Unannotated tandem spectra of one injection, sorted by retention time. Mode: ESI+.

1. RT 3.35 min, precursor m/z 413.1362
142.914 5
142.938 100
144.935 14
153.054 7
160.953 14
174.135 10
177.168 7
191.095 7
196.854 5
198.133 5
229.147 6
257.222 7
271.205 5
295.238 5
302.120 7
326.678 9
333.039 4
339.254 6
355.102 6
370.980 8
371.984 7
374.941 5
377.170 6
411.290 8
413.139 18

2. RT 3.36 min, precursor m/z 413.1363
142.938 100
143.930 8
144.929 5
160.945 13
172.123 7
227.182 10
253.193 5
254.195 8
278.144 5
280.072 7
295.934 6
353.195 4
371.083 4
393.303 7
413.134 19

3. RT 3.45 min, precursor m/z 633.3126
129.049 8
263.156 9
269.127 8
272.211 8
281.246 18
284.117 7
299.143 24
329.090 8
347.126 7
381.313 10
418.300 7
418.342 8
457.272 40
458.292 10
478.180 7
499.168 9
502.271 9
512.390 8
535.856 9
550.735 8
554.796 7
598.255 8
610.178 7
615.220 12
631.075 7
631.262 22
631.533 7
633.311 100

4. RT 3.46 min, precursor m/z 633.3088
141.022 9
167.176 9
175.147 7
281.246 55
282.242 15
295.000 8
299.139 16
299.940 8
300.136 14
331.127 11
394.979 6
400.324 8
417.339 6
418.332 8
457.278 100
458.289 14
464.886 10
511.236 7
559.255 6
562.231 6
576.364 7
598.198 9
600.259 18
604.669 6
615.208 8
621.205 7
623.075 10
633.308 91

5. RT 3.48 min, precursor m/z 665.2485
229.097 17
231.114 28
233.089 23
256.101 13
315.101 43
315.133 56
333.114 39
338.221 15
397.798 15
429.160 14
443.159 17
444.145 17
461.159 21
487.212 13
489.534 13
502.702 14
511.196 23
512.205 17
529.211 100
530.214 34
572.320 13
587.215 14
608.776 17
622.027 21
623.349 16
629.231 16
647.226 17
651.777 15

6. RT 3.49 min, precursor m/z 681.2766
162.049 10
190.085 7
231.109 8
277.111 9
285.121 9
299.143 100
300.146 29
317.148 10
329.315 12
348.103 8
352.200 8
353.190 10
369.133 9
392.137 10
399.893 9
411.152 20
429.164 96
430.168 25
434.744 10
519.008 8
529.810 8
531.207 10
540.701 8
606.081 8
620.179 12
635.371 9
645.166 9
663.709 9

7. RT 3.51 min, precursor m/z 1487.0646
305.091 25
366.141 25
549.273 25
873.500 27
1092.051 25
1153.856 31
1279.229 26
1395.416 31
1405.747 52
1416.563 26
1426.244 34
1438.185 28
1448.085 25
1449.646 34
1450.333 49
1452.318 33
1458.864 44
1468.272 37
1470.300 27
1471.407 25
1474.096 42
1474.867 36
1478.126 30
1479.783 31
1482.154 39
1483.360 32
1483.453 27
1487.077 100

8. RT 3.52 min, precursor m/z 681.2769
133.086 8
204.104 9
225.097 6
228.122 6
231.074 7
241.133 8
256.115 8
272.200 6
293.300 9
299.136 100
334.114 7
366.150 6
376.173 9
385.172 8
411.152 8
429.160 41
430.165 15
448.225 7
461.179 6
482.190 8
502.859 13
589.999 8
599.313 7
615.207 7
649.252 10
651.243 7
678.285 7
679.265 6

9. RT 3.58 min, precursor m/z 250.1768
80.948 10
81.070 9
166.940 6
175.096 6
221.090 13
222.821 7
248.096 6
250.178 100

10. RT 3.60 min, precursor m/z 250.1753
115.843 9
150.895 6
173.154 8
189.166 5
232.092 5
250.178 100

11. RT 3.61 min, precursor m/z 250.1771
107.967 9
151.060 12
161.098 8
193.089 8
225.949 7
230.944 5
250.177 100

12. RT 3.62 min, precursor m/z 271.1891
83.020 6
195.129 4
206.049 3
216.862 5
237.179 4
255.162 7
256.158 12
271.189 100

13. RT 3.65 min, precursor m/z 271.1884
195.135 16
217.190 7
256.261 7
271.188 100

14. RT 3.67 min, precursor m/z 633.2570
188.071 3
191.120 2
205.096 4
216.095 2
239.122 3
241.101 3
255.109 4
257.126 3
283.137 3
284.117 4
286.115 3
291.137 3
297.125 3
299.137 19
300.106 2
300.139 9
301.116 5
315.007 3
316.148 3
427.150 7
428.148 4
429.164 12
430.168 3
502.885 2
515.222 4
615.253 4
631.251 3
633.257 100

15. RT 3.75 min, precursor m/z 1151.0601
86.095 20
120.081 23
136.074 27
147.075 26
187.104 24
219.146 21
248.125 27
250.128 25
288.155 76
398.206 27
416.219 100
574.277 20
702.355 28
1071.166 23
1089.123 19
1126.280 25
1130.754 19
1139.311 19
1140.584 19
1142.947 19
1148.309 19
1151.050 78

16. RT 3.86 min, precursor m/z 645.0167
86.096 98
185.160 90
231.099 49
278.940 51
299.957 100
315.011 56
348.996 66
351.031 68
354.889 71
356.757 44
361.020 49
444.842 61
468.875 59
487.763 80
489.766 71
522.878 66
525.207 90
538.758 56
552.997 78
576.340 93
584.204 46
592.074 63
598.981 66
602.095 49
602.682 78
609.137 66

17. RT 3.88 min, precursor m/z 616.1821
89.059 53
133.097 69
140.070 55
168.970 51
227.924 52
232.919 58
243.933 48
251.019 47
254.919 77
259.105 51
265.941 42
290.932 49
299.139 48
324.912 42
329.956 69
331.955 41
351.959 40
415.985 41
418.956 42
476.000 42
477.992 44
499.288 62
537.230 52
540.010 71
557.164 100
558.015 58
599.249 82
614.169 66

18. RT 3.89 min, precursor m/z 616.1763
210.927 7
228.979 8
229.924 6
232.920 5
246.920 6
283.100 6
285.940 5
290.900 5
311.943 11
314.900 9
327.964 5
333.950 7
337.140 7
376.075 6
411.986 6
416.801 5
497.175 7
498.159 11
508.825 7
520.687 5
540.005 20
550.817 10
557.161 14
558.161 15
574.898 5
607.731 6
614.189 12
616.179 100

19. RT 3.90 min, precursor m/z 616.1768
162.961 5
167.945 6
244.927 4
246.984 5
247.934 6
265.004 4
265.935 6
271.738 5
289.942 9
292.925 8
301.111 4
325.960 5
365.131 5
393.968 5
413.972 4
476.000 5
490.747 5
498.147 9
499.163 12
540.008 9
555.161 6
557.164 31
558.163 15
559.168 4
570.991 4
599.231 6
614.188 6
616.175 100

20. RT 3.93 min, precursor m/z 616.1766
186.967 2
246.920 2
272.936 3
286.823 2
320.023 2
335.213 2
373.963 4
382.746 3
396.154 2
413.969 4
414.829 2
464.197 2
472.019 2
475.990 3
476.752 2
492.941 2
498.154 9
499.149 4
513.481 2
513.843 3
517.120 2
537.074 3
553.751 2
555.164 3
557.155 6
558.170 4
614.175 7
616.177 100

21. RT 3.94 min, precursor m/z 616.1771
186.967 2
192.088 2
247.928 3
268.926 4
274.925 2
290.931 4
292.918 2
300.946 2
333.204 2
335.944 2
350.937 2
393.968 6
411.985 3
463.201 3
498.145 9
505.084 2
511.831 3
533.746 3
536.780 2
556.927 2
557.061 2
557.131 5
557.166 6
558.012 3
558.174 4
601.177 3
614.196 6
616.179 100

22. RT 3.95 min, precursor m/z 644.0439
193.042 57
303.125 52
339.228 87
377.904 46
388.994 67
413.148 70
436.920 48
440.829 80
509.716 83
517.045 54
529.234 100
545.064 89
548.177 67
550.895 52
568.088 61
578.981 76
580.811 59
583.210 41
587.214 46
589.192 54
615.118 61
623.057 67

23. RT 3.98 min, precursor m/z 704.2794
80.945 6
84.121 6
130.050 8
197.107 5
255.214 7
299.135 25
300.146 8
343.170 8
350.847 9
370.807 6
418.134 16
420.147 10
448.756 6
480.066 5
494.931 5
564.319 9
566.877 5
582.078 6
582.790 6
643.838 7
643.890 7
644.009 100
645.012 10
653.519 9
661.995 5
664.044 6
666.920 6
684.006 6

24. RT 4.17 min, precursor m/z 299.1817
104.062 5
109.097 10
136.073 7
202.886 8
212.986 5
224.235 11
253.182 8
281.248 5
297.235 5
299.182 100

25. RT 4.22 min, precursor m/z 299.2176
81.067 6
103.075 4
141.092 3
211.105 2
238.184 4
245.224 7
247.120 3
263.001 4
264.198 3
274.896 4
282.057 4
299.220 100

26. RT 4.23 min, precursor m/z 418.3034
143.014 5
183.117 13
216.174 9
265.033 8
303.154 8
316.893 7
357.151 8
357.281 8
375.140 7
385.206 6
387.978 5
400.298 12
403.168 11
416.208 9
418.303 100

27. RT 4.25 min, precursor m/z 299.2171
99.083 5
123.116 10
164.148 3
169.100 4
187.163 5
201.974 5
210.874 4
251.113 5
254.251 4
276.937 4
280.232 4
280.916 6
299.220 100

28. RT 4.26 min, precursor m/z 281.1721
95.081 7
125.132 10
171.159 12
174.954 9
215.925 8
216.107 8
219.120 7
223.132 28
239.193 10
245.226 18
263.233 8
264.243 7
281.173 100

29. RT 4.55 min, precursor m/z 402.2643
104.857 5
109.102 6
160.991 6
162.046 7
201.040 9
223.007 7
242.220 5
259.199 4
283.260 11
287.186 15
326.793 7
328.186 7
356.065 5
356.254 10
356.974 10
357.265 7
375.274 5
384.258 7
393.869 8
397.967 6
400.180 8
400.251 6
402.263 100

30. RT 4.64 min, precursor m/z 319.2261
223.079 51
227.119 68
237.141 81
298.082 51
317.206 100

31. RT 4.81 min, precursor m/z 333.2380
107.050 8
119.082 8
121.104 15
133.098 8
172.941 9
206.118 12
239.228 11
275.125 6
287.044 10
289.286 5
293.172 10
306.116 8
333.240 100

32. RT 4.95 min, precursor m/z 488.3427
85.065 26
158.962 15
161.133 27
179.058 20
179.141 21
207.178 14
225.937 18
227.039 20
236.920 15
252.106 38
262.151 17
305.243 15
318.227 16
320.266 21
351.108 16
353.239 20
357.269 15
378.178 19
387.359 14
413.332 17
423.365 21
429.304 18
437.343 18
473.348 15
485.322 85
486.320 51
486.367 14
488.345 100

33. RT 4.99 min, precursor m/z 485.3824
81.069 51
109.106 57
123.115 51
151.105 61
195.130 48
203.139 55
205.193 64
206.120 59
242.775 78
264.250 57
291.229 74
319.231 55
319.267 77
321.246 52
329.243 78
339.236 59
342.253 72
343.289 52
389.352 59
401.338 61
431.349 100
432.349 59
443.354 70
447.341 62
447.384 62
449.361 99
482.347 54
483.318 68

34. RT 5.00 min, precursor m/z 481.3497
119.085 5
157.118 6
167.072 6
181.158 7
207.168 6
234.165 6
264.247 9
274.969 7
283.179 8
291.227 6
312.875 6
316.963 6
319.226 8
339.266 7
340.255 6
347.785 7
352.897 6
405.346 6
413.350 10
415.111 7
429.286 6
429.348 8
431.346 6
447.339 11
460.117 6
465.347 8
479.336 17
481.350 100

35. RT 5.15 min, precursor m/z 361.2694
123.116 6
151.113 5
174.981 4
179.104 6
210.091 5
233.223 7
239.241 4
240.927 5
247.213 5
303.234 4
306.207 5
319.224 3
334.766 4
359.329 3
361.269 100

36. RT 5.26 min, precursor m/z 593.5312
121.100 3
137.130 4
162.906 3
237.183 3
245.228 4
246.229 2
279.234 6
291.196 3
540.442 2
549.304 2
551.293 3
552.277 2
555.351 2
557.310 5
557.455 2
559.225 2
559.474 3
560.462 2
573.451 3
574.487 2
575.529 14
576.524 11
590.266 3
590.430 6
591.316 3
591.427 7
591.459 7
593.532 100

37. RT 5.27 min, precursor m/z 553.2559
175.152 13
181.152 12
199.150 14
236.099 11
251.194 17
273.110 11
298.345 12
303.259 14
321.273 10
330.205 11
332.814 10
361.266 10
419.174 11
422.329 11
427.200 15
431.206 10
511.301 14
513.318 11
519.403 17
521.177 11
535.351 11
539.383 11
539.445 11
550.299 16
550.632 97
551.370 13
551.629 18
553.257 100

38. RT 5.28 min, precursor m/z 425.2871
133.085 3
149.131 3
159.109 4
165.168 3
214.225 5
244.219 4
251.233 4
263.195 3
368.299 4
377.350 3
379.327 2
387.328 10
388.324 3
405.324 2
425.286 100

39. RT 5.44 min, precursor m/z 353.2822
77.006 16
83.083 10
89.976 11
103.057 24
117.072 10
129.072 13
131.087 17
143.007 11
147.094 10
160.986 8
165.096 19
173.013 12
177.138 8
182.123 9
193.084 10
195.062 7
213.044 8
216.923 10
259.049 7
261.149 9
295.284 8
313.292 9
313.315 10
330.799 7
331.302 100
332.302 9
349.303 8
350.193 14

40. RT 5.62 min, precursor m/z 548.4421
95.085 34
97.100 38
98.918 36
121.099 36
169.100 41
205.042 39
209.244 42
237.179 41
251.131 38
268.215 38
315.235 39
356.166 36
357.349 38
366.125 42
395.333 36
403.296 40
413.316 36
417.149 38
421.319 40
459.327 44
505.312 54
511.418 91
529.437 95
530.443 47
533.453 45
545.421 100
546.414 91
548.437 35

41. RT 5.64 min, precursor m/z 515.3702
95.084 12
113.070 15
141.092 17
148.084 13
219.211 12
233.116 11
237.145 47
247.164 57
249.183 24
256.266 19
262.160 13
265.179 100
273.139 17
273.184 45
274.170 12
283.260 18
284.260 15
284.827 14
291.185 12
304.233 18
473.235 13
479.340 13
481.328 16
481.362 15
501.399 24
512.353 13
512.504 28
515.369 69

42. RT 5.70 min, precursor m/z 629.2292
147.112 16
185.008 16
217.126 18
223.065 49
225.043 15
281.051 18
285.002 22
297.079 26
299.060 32
301.098 16
331.105 100
332.106 18
339.265 17
343.100 54
343.141 18
349.190 18
355.070 55
356.069 32
359.028 22
371.094 33
373.098 33
374.087 19
392.205 22
393.190 20
419.312 16
445.119 22
627.401 22
629.238 38

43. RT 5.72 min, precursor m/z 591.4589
135.114 13
139.111 12
151.110 8
185.115 20
203.125 15
263.239 10
279.232 8
285.013 7
293.242 15
295.228 9
297.243 13
339.249 17
340.255 10
389.345 8
391.356 30
392.364 9
403.362 11
405.372 14
435.348 25
557.450 19
559.463 29
575.469 26
576.476 8
577.480 45
578.492 13
588.548 21
589.440 24
591.458 100

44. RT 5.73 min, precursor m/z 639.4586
140.068 7
147.075 6
195.217 7
285.125 7
313.130 7
323.106 11
340.256 10
343.216 8
359.227 6
362.236 21
371.325 7
419.724 7
434.257 6
473.368 6
484.248 8
520.127 6
526.301 6
531.014 6
602.507 6
618.401 9
619.419 7
636.147 7
636.451 14
637.154 25
637.378 18
637.460 16
637.518 11
639.461 100

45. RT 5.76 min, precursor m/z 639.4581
83.043 2
101.058 2
159.002 2
215.063 2
240.230 2
290.025 2
306.098 8
307.105 3
323.098 3
324.098 4
357.201 2
358.202 3
359.218 22
360.215 3
361.228 12
391.307 2
401.146 2
466.197 2
527.445 2
553.052 2
570.164 2
605.242 3
623.458 3
636.487 3
637.162 4
637.364 3
637.434 11
639.458 100

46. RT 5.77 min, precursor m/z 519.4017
124.048 3
237.145 9
239.161 100
240.162 12
303.228 14
304.229 7
305.225 4
361.331 3
363.172 4
517.390 21
519.403 81

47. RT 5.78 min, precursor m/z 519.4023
98.970 3
111.116 3
150.105 3
237.144 5
239.160 90
240.166 16
261.221 4
279.228 3
303.230 23
304.235 3
313.290 3
321.229 3
377.267 4
467.385 3
468.783 3
505.420 7
517.381 9
517.426 8
519.403 100

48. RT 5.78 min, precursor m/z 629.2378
130.999 8
220.199 4
295.117 5
304.180 4
331.100 100
332.001 4
332.107 27
334.124 11
337.178 7
343.107 29
344.111 15
349.159 4
363.163 4
371.106 4
372.101 4
375.186 4
417.206 4
457.253 4
459.262 4
475.222 5
491.159 4
563.355 7
591.491 4
594.418 5
616.456 5
627.247 4
627.406 11
629.239 47

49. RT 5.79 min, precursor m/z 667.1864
198.996 9
331.108 20
374.153 9
377.188 10
393.141 13
500.117 10
572.146 10
573.138 9
587.125 13
588.170 13
603.180 12
605.198 11
629.223 16
630.227 12
631.164 100
632.163 51
632.388 10
633.176 24
634.441 9
641.232 11
643.583 12
644.590 11
647.157 9
652.514 11
663.153 24
664.145 19
665.416 9
667.190 39

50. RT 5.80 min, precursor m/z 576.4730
126.148 12
141.089 16
171.113 28
185.121 16
245.222 18
261.145 19
275.242 12
277.221 18
279.229 13
280.229 17
284.244 15
350.062 14
403.357 22
417.355 13
435.362 13
449.358 15
475.367 21
533.320 17
539.444 19
540.449 12
543.477 14
557.451 100
558.451 26
559.480 28
560.468 13
562.496 20
573.394 14
574.447 20

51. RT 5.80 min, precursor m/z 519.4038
149.134 9
155.065 9
165.129 10
191.179 16
195.136 11
223.136 12
239.127 9
239.162 100
240.165 12
268.774 9
304.239 11
309.252 7
327.263 7
331.305 8
332.976 8
361.316 8
370.772 10
389.352 9
391.353 21
397.205 8
402.345 8
421.306 8
439.398 7
462.310 8
503.408 22
505.434 15
517.377 30
519.404 58

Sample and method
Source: Homo sapiens
Instrument: maXis
Preparation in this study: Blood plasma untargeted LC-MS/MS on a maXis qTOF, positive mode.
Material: blood plasma
Treatment: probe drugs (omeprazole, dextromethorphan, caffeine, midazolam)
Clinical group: after antibiotics
Method: LC-MS/MS positive mode maXis
Time: 480 min after dosing
Title: INN - Drug Metabolism Blood
Keywords: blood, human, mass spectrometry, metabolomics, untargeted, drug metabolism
